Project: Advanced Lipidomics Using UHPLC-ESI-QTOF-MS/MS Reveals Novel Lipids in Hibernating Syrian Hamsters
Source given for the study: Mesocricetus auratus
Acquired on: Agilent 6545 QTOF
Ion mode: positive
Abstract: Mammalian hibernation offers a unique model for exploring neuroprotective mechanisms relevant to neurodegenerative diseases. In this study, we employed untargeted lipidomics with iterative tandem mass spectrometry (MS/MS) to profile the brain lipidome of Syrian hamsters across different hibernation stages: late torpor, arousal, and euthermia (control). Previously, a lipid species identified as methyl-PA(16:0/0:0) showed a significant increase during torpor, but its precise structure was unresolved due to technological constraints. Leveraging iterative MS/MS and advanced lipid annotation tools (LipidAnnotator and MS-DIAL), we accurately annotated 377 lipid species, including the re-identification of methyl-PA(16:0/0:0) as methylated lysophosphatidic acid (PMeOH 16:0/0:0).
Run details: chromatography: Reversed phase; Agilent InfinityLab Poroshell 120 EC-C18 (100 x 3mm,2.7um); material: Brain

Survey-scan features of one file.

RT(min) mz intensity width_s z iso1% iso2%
16.78 131.162 5.0e2 7 - - -
16.78 465.362 8.5e2 83 - - -
16.78 660.989 5.1e2 47 - - -
16.79 578.987 5.4e2 49 - - -
16.80 665.460 5.9e2 40 - - -
16.81 435.265 5.4e2 48 - - -
16.82 239.149 1.6e3 237 - - -
16.82 608.385 4.6e2 5 - - -
16.83 377.330 6.3e2 68 - - -
16.83 242.006 5.5e2 8 - - -
16.85 421.361 4.9e2 20 - - -
16.85 456.285 6.0e2 103 - - -
16.86 126.111 1.2e3 116 - - -
16.86 428.374 5.4e2 5 - - -
16.87 118.123 5.6e2 5 - - -
16.89 629.001 4.8e2 6 - - -
16.89 399.022 4.5e2 10 - - -
16.91 224.128 5.6e2 30 - - -
16.91 688.520 4.8e2 44 - - -
16.92 768.986 5.3e2 20 - - -
16.92 131.162 4.9e2 26 - - -
16.92 267.016 4.9e2 41 - - -
16.92 356.333 4.8e2 8 - - -
16.92 112.095 7.4e2 4 - - -
16.93 169.133 4.7e2 8 - - -
16.93 184.170 1.7e3 126 - - -
16.95 370.991 5.4e2 2 - - -
16.95 463.316 4.8e2 39 - - -
16.96 590.463 4.6e2 18 - - -
16.96 230.248 4.7e2 15 - - -
16.97 913.819 1.4e3 9 1 56 -
16.97 929.793 1.3e3 8 1 61 -
16.99 425.367 5.0e2 83 - - -
17.01 562.992 8.4e2 62 - - -
17.04 150.113 5.2e2 21 - - -
17.09 244.955 5.1e2 15 - - -
17.09 405.368 5.8e2 7 - - -
17.09 285.335 4.6e2 6 - - -
17.10 226.988 4.7e2 8 - - -
17.10 356.334 4.7e2 7 - - -
